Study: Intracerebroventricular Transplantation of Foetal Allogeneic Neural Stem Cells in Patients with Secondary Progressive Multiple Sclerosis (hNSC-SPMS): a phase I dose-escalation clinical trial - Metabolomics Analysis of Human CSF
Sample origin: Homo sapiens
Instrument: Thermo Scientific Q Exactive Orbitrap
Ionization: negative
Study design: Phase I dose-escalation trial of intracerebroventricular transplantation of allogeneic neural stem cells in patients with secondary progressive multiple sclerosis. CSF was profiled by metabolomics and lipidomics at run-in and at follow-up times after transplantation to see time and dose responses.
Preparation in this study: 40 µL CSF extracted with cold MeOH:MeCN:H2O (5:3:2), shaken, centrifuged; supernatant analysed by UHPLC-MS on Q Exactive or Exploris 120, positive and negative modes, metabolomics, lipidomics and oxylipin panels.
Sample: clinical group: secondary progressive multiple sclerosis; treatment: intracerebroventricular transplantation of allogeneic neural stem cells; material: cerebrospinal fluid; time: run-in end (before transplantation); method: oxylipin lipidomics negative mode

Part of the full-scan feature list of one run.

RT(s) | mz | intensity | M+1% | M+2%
342 | 136.047 | 2.1e5 | - | -
342 | 699.186 | 2.0e5 | 67 | 46
342 | 167.019 | 1.9e5 | - | -
342 | 581.049 | 1.8e5 | 54 | -
342 | 672.147 | 1.5e5 | 50 | 36
342 | 210.066 | 1.2e5 | - | -
342 | 241.039 | 1.1e5 | - | -
342 | 499.364 | 1.0e5 | - | -
342 | 238.672 | 7.9e4 | - | -
342 | 243.053 | 6.8e4 | - | -
342 | 360.085 | 6.7e4 | - | -
342 | 227.022 | 6.6e4 | - | -
342 | 432.032 | 5.9e4 | - | -
342 | 222.680 | 5.8e4 | - | -
342 | 685.169 | 5.6e4 | - | -
342 | 150.988 | 5.0e4 | - | -
342 | 747.117 | 5.0e4 | - | -
342 | 653.409 | 4.3e4 | - | -
342 | 118.961 | 3.7e4 | - | -
342 | 312.497 | 1.7e5 | - | -
342 | 312.507 | 8.4e4 | - | -
342 | 656.907 | 4.7e4 | - | -
342 | 239.444 | 7.7e4 | - | -
342 | 378.276 | 5.1e4 | - | -
342 | 537.133 | 2.6e4 | - | -
343 | 745.117 | 9.4e4 | - | -
343 | 299.259 | 2.8e4 | - | -
343 | 748.116 | 2.7e4 | - | -
343 | 391.252 | 3.6e4 | - | -
343 | 131.070 | 2.1e4 | - | -
344 | 475.131 | 2.5e5 | 37 | 24
344 | 521.137 | 1.2e5 | 37 | 28
344 | 785.054 | 6.8e4 | 74 | 88
344 | 445.333 | 2.0e4 | - | -
344 | 613.076 | 9.9e4 | 57 | 33
345 | 659.027 | 1.7e5 | 64 | 45
345 | 795.147 | 1.4e5 | 69 | 88
345 | 749.077 | 4.3e4 | - | -
345 | 669.121 | 9.6e4 | - | -
345 | 656.069 | 4.1e4 | - | -
346 | 597.080 | 1.1e5 | 54 | -
346 | 519.840 | 8.9e4 | - | -
346 | 523.323 | 3.5e4 | - | -
346 | 669.459 | 2.2e4 | - | -
346 | 589.070 | 1.1e5 | 51 | -
346 | 771.116 | 1.0e5 | 52 | 35
346 | 393.017 | 3.6e4 | - | -
346 | 687.114 | 3.0e4 | - | -
346 | 641.107 | 2.7e5 | 58 | 45
346 | 537.096 | 2.7e5 | 41 | 50
346 | 701.166 | 2.0e5 | 55 | 29
346 | 423.009 | 1.8e5 | 33 | 26
346 | 695.165 | 1.8e5 | - | -
346 | 304.964 | 1.6e5 | - | -
346 | 347.011 | 1.4e5 | - | -
346 | 710.165 | 1.4e5 | 70 | 43
346 | 465.056 | 1.2e5 | 34 | 24
346 | 681.152 | 9.4e4 | 65 | 45
346 | 725.176 | 6.8e4 | - | -
346 | 389.058 | 6.7e4 | - | -
346 | 703.143 | 6.1e4 | - | -
346 | 704.143 | 5.7e4 | - | -
346 | 739.192 | 5.5e4 | 51 | -
346 | 453.037 | 4.8e4 | - | -
346 | 715.183 | 4.6e4 | - | -
346 | 640.128 | 4.4e4 | - | -
346 | 680.154 | 4.3e4 | - | -
346 | 716.183 | 4.3e4 | - | -
346 | 274.972 | 4.2e4 | - | -
346 | 350.969 | 3.9e4 | - | -
346 | 414.997 | 3.0e4 | - | -
346 | 191.019 | 2.9e4 | - | -
347 | 118.040 | 9.8e4 | - | -
347 | 571.111 | 5.6e4 | - | -
347 | 415.092 | 5.2e4 | - | -
347 | 343.053 | 4.4e4 | - | -
347 | 301.005 | 4.2e4 | - | -
347 | 573.109 | 4.2e4 | - | -
347 | 477.343 | 3.9e4 | - | -
347 | 572.112 | 3.5e4 | - | -
347 | 184.062 | 2.9e4 | - | -
347 | 127.086 | 2.1e4 | - | -
347 | 641.014 | 4.0e4 | - | -
347 | 169.034 | 4.0e4 | - | -
347 | 137.044 | 3.8e4 | - | -
347 | 224.031 | 2.5e5 | - | -
347 | 719.149 | 2.4e5 | 58 | 68
347 | 164.818 | 1.2e5 | - | -
347 | 211.046 | 6.2e4 | - | -
347 | 746.168 | 5.3e4 | - | -
347 | 300.043 | 3.6e4 | - | -
347 | 150.988 | 3.5e4 | - | -
348 | 581.049 | 2.8e5 | 50 | 43
348 | 210.066 | 7.1e4 | - | -
348 | 734.096 | 2.0e5 | 63 | 33
348 | 587.508 | 9.0e4 | - | -
348 | 323.220 | 5.4e4 | - | -
348 | 377.273 | 2.0e5 | 26 | -
348 | 490.996 | 1.5e5 | 42 | 28
348 | 447.064 | 1.3e5 | 25 | -
348 | 756.115 | 1.3e5 | 69 | 53
348 | 159.040 | 4.8e4 | - | -
348 | 173.035 | 2.3e4 | - | -
349 | 639.557 | 1.0e5 | - | -
349 | 393.278 | 9.6e4 | - | -
349 | 357.014 | 9.4e4 | 24 | -
349 | 498.229 | 5.2e4 | - | -
349 | 435.296 | 4.6e4 | - | -
349 | 297.244 | 4.0e4 | - | -
349 | 115.014 | 2.5e4 | - | -
349 | 171.076 | 2.4e4 | - | -
349 | 667.141 | 1.5e5 | - | -
349 | 668.142 | 1.1e5 | - | -
349 | 595.494 | 6.3e4 | - | -
349 | 641.572 | 4.5e4 | - | -
349 | 491.359 | 2.6e4 | - | -
349 | 685.152 | 1.4e5 | 68 | 56
349 | 721.127 | 5.4e4 | - | -
349 | 565.016 | 3.6e4 | - | -
349 | 731.121 | 3.4e4 | - | -
350 | 715.126 | 1.4e5 | 55 | -
350 | 243.053 | 4.2e4 | - | -
350 | 625.148 | 1.4e5 | 58 | 44
350 | 761.150 | 1.0e5 | 64 | 61
350 | 793.170 | 9.9e4 | 69 | 95
350 | 581.105 | 4.3e4 | - | -
350 | 677.094 | 4.1e4 | - | -
350 | 463.059 | 2.8e4 | - | -
350 | 579.070 | 1.6e5 | 47 | 30
350 | 797.126 | 7.9e4 | 65 | 70
350 | 223.375 | 5.7e4 | - | -
350 | 656.068 | 5.5e4 | 64 | -
351 | 655.066 | 7.5e4 | - | -
351 | 222.679 | 6.1e4 | - | -
351 | 238.673 | 4.9e4 | - | -
351 | 239.445 | 4.6e4 | - | -
351 | 657.158 | 1.9e5 | 44 | 19
351 | 283.086 | 5.9e4 | - | -
351 | 206.996 | 3.7e4 | - | -
351 | 519.103 | 2.8e5 | 49 | -
351 | 734.065 | 8.0e4 | - | -
351 | 713.054 | 3.5e4 | - | -
351 | 148.014 | 2.4e4 | - | -
352 | 179.045 | 2.7e4 | - | -
352 | 727.108 | 2.7e4 | - | -
352 | 129.032 | 4.2e4 | - | -
353 | 779.116 | 1.5e5 | 61 | 76
353 | 283.264 | 1.7e5 | - | -
353 | 171.076 | 3.0e4 | - | -
353 | 227.103 | 2.6e4 | - | -
353 | 210.124 | 2.5e4 | - | -
353 | 191.057 | 2.1e4 | - | -
354 | 240.063 | 1.0e5 | - | -
354 | 773.205 | 3.6e4 | 68 | -
354 | 653.086 | 2.5e5 | 63 | 41
354 | 719.149 | 1.7e5 | 55 | 61
354 | 752.194 | 8.7e4 | 51 | 53
354 | 767.208 | 4.0e4 | - | -
354 | 766.209 | 3.6e4 | - | -
354 | 769.188 | 3.2e4 | - | -
354 | 126.018 | 2.6e4 | - | -
354 | 153.029 | 2.6e4 | - | -
354 | 244.109 | 2.3e4 | - | -
354 | 156.019 | 2.3e4 | - | -
354 | 200.046 | 2.2e4 | - | -
354 | 567.088 | 2.4e5 | 46 | 28
354 | 563.129 | 7.4e4 | 49 | -
354 | 147.038 | 2.2e4 | - | -
354 | 212.082 | 2.2e4 | - | -
355 | 667.142 | 9.3e4 | - | -
355 | 727.109 | 4.0e4 | - | -
356 | 449.312 | 2.8e4 | - | -
356 | 196.072 | 2.1e4 | - | -
356 | 251.140 | 2.9e4 | - | -
356 | 273.136 | 2.6e4 | - | -
356 | 233.129 | 2.2e4 | - | -
356 | 294.146 | 2.1e4 | - | -
357 | 212.057 | 2.6e4 | - | -
357 | 491.359 | 4.8e4 | - | -
358 | 226.119 | 2.1e4 | - | -
359 | 165.261 | 3.0e4 | - | -
359 | 161.058 | 2.2e4 | - | -
359 | 795.563 | 3.9e4 | - | -
359 | 781.547 | 3.8e4 | - | -
359 | 223.375 | 3.1e4 | - | -
359 | 254.105 | 2.3e4 | - | -
359 | 769.548 | 3.2e4 | - | -
359 | 473.400 | 2.9e4 | - | -
359 | 168.019 | 2.0e4 | - | -
360 | 747.566 | 2.6e4 | - | -
360 | 194.046 | 2.3e4 | - | -
360 | 122.011 | 2.0e4 | - | -
361 | 142.015 | 2.4e4 | - | -
361 | 166.069 | 2.0e4 | - | -
361 | 126.018 | 2.3e4 | - | -
361 | 225.160 | 2.1e4 | - | -
361 | 240.089 | 2.7e4 | - | -
361 | 114.074 | 2.6e4 | - | -
361 | 143.081 | 2.2e4 | - | -
362 | 226.073 | 2.5e4 | - | -
362 | 120.027 | 2.3e4 | - | -
362 | 193.072 | 2.0e4 | - | -
362 | 224.103 | 2.4e4 | - | -
362 | 270.154 | 2.2e4 | - | -
363 | 220.072 | 2.4e4 | - | -
363 | 211.073 | 2.1e4 | - | -
363 | 113.023 | 2.3e4 | - | -
363 | 185.071 | 2.1e4 | - | -
363 | 278.151 | 2.1e4 | - | -
364 | 252.135 | 2.7e4 | - | -
364 | 267.135 | 2.4e4 | - | -
364 | 263.140 | 2.3e4 | - | -
364 | 212.103 | 2.3e4 | - | -
365 | 240.064 | 5.7e4 | - | -
365 | 150.074 | 2.4e4 | - | -
365 | 214.108 | 2.3e4 | - | -
365 | 511.234 | 2.0e4 | - | -
366 | 223.375 | 2.5e4 | - | -
366 | 165.261 | 2.4e4 | - | -
366 | 229.073 | 2.6e4 | - | -
366 | 175.070 | 2.4e4 | - | -
366 | 253.119 | 2.2e4 | - | -
366 | 224.129 | 3.0e4 | - | -
366 | 497.093 | 2.8e4 | - | -
366 | 179.045 | 2.8e4 | - | -
366 | 213.124 | 2.4e4 | - | -
367 | 191.057 | 2.3e4 | - | -
367 | 233.093 | 2.4e4 | - | -
368 | 168.019 | 2.4e4 | - | -
368 | 196.051 | 2.3e4 | - | -
368 | 186.041 | 2.1e4 | - | -
368 | 659.156 | 2.1e4 | - | -
368 | 156.019 | 2.9e4 | - | -
368 | 205.061 | 2.4e4 | - | -
368 | 189.041 | 2.3e4 | - | -
368 | 252.135 | 2.2e4 | - | -
368 | 283.086 | 2.2e4 | - | -
369 | 248.104 | 2.5e4 | - | -
369 | 220.072 | 2.3e4 | - | -
369 | 201.066 | 2.2e4 | - | -
369 | 231.113 | 2.2e4 | - | -
369 | 208.097 | 2.5e4 | - | -
370 | 148.014 | 2.8e4 | - | -
370 | 226.098 | 2.1e4 | - | -
370 | 159.040 | 3.3e4 | - | -
370 | 214.108 | 2.1e4 | - | -
371 | 193.072 | 2.1e4 | - | -
371 | 202.073 | 2.1e4 | - | -
371 | 134.011 | 2.6e4 | - | -
371 | 196.072 | 2.5e4 | - | -
371 | 171.043 | 2.4e4 | - | -
371 | 161.054 | 2.2e4 | - | -
371 | 145.059 | 2.3e4 | - | -
372 | 257.104 | 2.5e4 | - | -
372 | 211.073 | 2.1e4 | - | -
372 | 618.477 | 5.6e4 | - | -
372 | 227.103 | 2.7e4 | - | -
372 | 233.129 | 2.5e4 | - | -
372 | 191.057 | 2.2e4 | - | -
372 | 170.118 | 2.6e4 | - | -
372 | 225.160 | 2.4e4 | - | -
373 | 226.098 | 2.2e4 | - | -
373 | 120.008 | 2.1e4 | - | -
373 | 166.069 | 2.0e4 | - | -
373 | 283.086 | 2.1e4 | - | -
374 | 511.233 | 2.2e4 | - | -
374 | 226.119 | 2.4e4 | - | -
375 | 128.012 | 2.6e4 | - | -
375 | 228.077 | 2.5e4 | - | -
375 | 198.041 | 2.5e4 | - | -
375 | 253.119 | 2.6e4 | - | -
375 | 212.103 | 2.5e4 | - | -
375 | 150.074 | 2.5e4 | - | -
376 | 160.070 | 2.2e4 | - | -
376 | 272.150 | 3.2e4 | - | -
376 | 155.090 | 2.9e4 | - | -
376 | 127.039 | 2.9e4 | - | -
376 | 112.075 | 2.9e4 | - | -
376 | 208.097 | 2.8e4 | - | -
376 | 270.154 | 2.3e4 | - | -
376 | 126.018 | 2.2e4 | - | -
377 | 176.071 | 2.5e4 | - | -
377 | 202.073 | 2.3e4 | - | -
377 | 196.072 | 2.7e4 | - | -
377 | 263.140 | 2.5e4 | - | -
377 | 274.156 | 2.3e4 | - | -
377 | 205.061 | 2.1e4 | - | -
377 | 231.113 | 2.3e4 | - | -
377 | 145.059 | 2.1e4 | - | -
378 | 114.074 | 2.5e4 | - | -
379 | 240.064 | 5.5e4 | - | -
379 | 235.145 | 2.4e4 | - | -
379 | 186.041 | 2.3e4 | - | -
379 | 224.103 | 2.5e4 | - | -
379 | 192.085 | 2.4e4 | - | -
379 | 215.057 | 2.3e4 | - | -
379 | 201.103 | 2.1e4 | - | -
379 | 198.041 | 2.1e4 | - | -
380 | 168.019 | 2.4e4 | - | -
380 | 270.154 | 2.4e4 | - | -
380 | 223.375 | 2.2e4 | - | -
380 | 511.116 | 2.2e4 | - | -
380 | 267.135 | 2.2e4 | - | -
381 | 136.076 | 2.2e4 | - | -
382 | 196.051 | 2.2e4 | - | -
383 | 209.083 | 2.5e4 | - | -
383 | 256.130 | 2.6e4 | - | -
384 | 187.050 | 2.6e4 | - | -
384 | 193.072 | 2.1e4 | - | -
384 | 163.070 | 2.8e4 | - | -
384 | 202.108 | 2.3e4 | - | -
385 | 171.043 | 2.5e4 | - | -
385 | 274.156 | 2.5e4 | - | -
385 | 287.151 | 2.3e4 | - | -
385 | 225.088 | 2.1e4 | - | -
385 | 225.160 | 2.8e4 | - | -
385 | 272.150 | 2.7e4 | - | -
385 | 168.019 | 2.4e4 | - | -
385 | 155.090 | 2.4e4 | - | -
385 | 162.019 | 2.1e4 | - | -
386 | 184.087 | 3.0e4 | - | -
386 | 511.234 | 2.9e4 | - | -
386 | 263.140 | 2.7e4 | - | -
386 | 213.124 | 2.5e4 | - | -
386 | 280.167 | 2.3e4 | - | -
386 | 511.117 | 2.3e4 | - | -
386 | 231.113 | 2.2e4 | - | -
387 | 189.085 | 2.6e4 | - | -
388 | 212.057 | 2.9e4 | - | -
388 | 262.120 | 2.5e4 | - | -
388 | 148.058 | 2.5e4 | - | -
388 | 205.061 | 2.5e4 | - | -
388 | 201.103 | 2.3e4 | - | -
388 | 192.085 | 2.3e4 | - | -
388 | 117.008 | 2.1e4 | - | -
388 | 186.030 | 2.3e4 | - | -
388 | 120.027 | 2.9e4 | - | -
388 | 112.075 | 2.7e4 | - | -
388 | 226.098 | 2.5e4 | - | -
388 | 186.041 | 2.5e4 | - | -
388 | 189.041 | 2.4e4 | - | -
388 | 132.032 | 2.2e4 | - | -
389 | 159.019 | 2.7e4 | - | -
389 | 161.054 | 2.6e4 | - | -
389 | 219.077 | 2.5e4 | - | -
389 | 224.103 | 2.2e4 | - | -
389 | 672.100 | 2.1e4 | - | -
389 | 142.015 | 2.8e4 | - | -
389 | 172.038 | 2.6e4 | - | -
389 | 146.046 | 2.1e4 | - | -
390 | 200.046 | 2.7e4 | - | -
390 | 156.019 | 2.7e4 | - | -
390 | 214.062 | 2.5e4 | - | -
390 | 122.011 | 2.4e4 | - | -
390 | 212.104 | 2.3e4 | - | -
391 | 160.062 | 2.9e4 | - | -
391 | 191.057 | 2.6e4 | - | -
391 | 174.041 | 2.6e4 | - | -
391 | 145.059 | 2.1e4 | - | -
391 | 235.145 | 2.5e4 | - | -
391 | 256.130 | 2.3e4 | - | -
391 | 266.151 | 2.2e4 | - | -
391 | 213.124 | 2.2e4 | - | -
391 | 198.124 | 2.2e4 | - | -
391 | 258.125 | 2.2e4 | - | -
392 | 211.073 | 2.6e4 | - | -
392 | 168.043 | 2.2e4 | - | -
393 | 511.233 | 2.5e4 | - | -
393 | 497.093 | 2.1e4 | - | -
393 | 155.090 | 2.5e4 | - | -
393 | 231.113 | 2.1e4 | - | -
395 | 119.043 | 2.5e4 | - | -
395 | 108.008 | 2.4e4 | - | -
395 | 193.072 | 2.3e4 | - | -
395 | 128.012 | 2.2e4 | - | -
396 | 191.101 | 2.5e4 | - | -
396 | 166.069 | 2.1e4 | - | -
396 | 202.108 | 2.2e4 | - | -
396 | 266.151 | 2.1e4 | - | -
396 | 168.043 | 2.1e4 | - | -
397 | 222.078 | 2.6e4 | - | -
397 | 136.076 | 2.3e4 | - | -
397 | 159.040 | 3.3e4 | - | -
397 | 272.151 | 2.4e4 | - | -
397 | 132.032 | 2.0e4 | - | -
398 | 270.154 | 2.8e4 | - | -
398 | 267.135 | 2.2e4 | - | -
398 | 212.103 | 2.5e4 | - | -
398 | 213.124 | 2.1e4 | - | -
398 | 226.098 | 2.5e4 | - | -
398 | 201.066 | 2.5e4 | - | -
399 | 193.072 | 2.2e4 | - | -
400 | 117.008 | 2.1e4 | - | -
400 | 122.011 | 2.3e4 | - | -
401 | 156.019 | 2.4e4 | - | -
401 | 193.051 | 2.1e4 | - | -
401 | 179.045 | 2.4e4 | - | -
401 | 186.030 | 2.3e4 | - | -
401 | 233.093 | 2.2e4 | - | -
401 | 155.090 | 2.2e4 | - | -
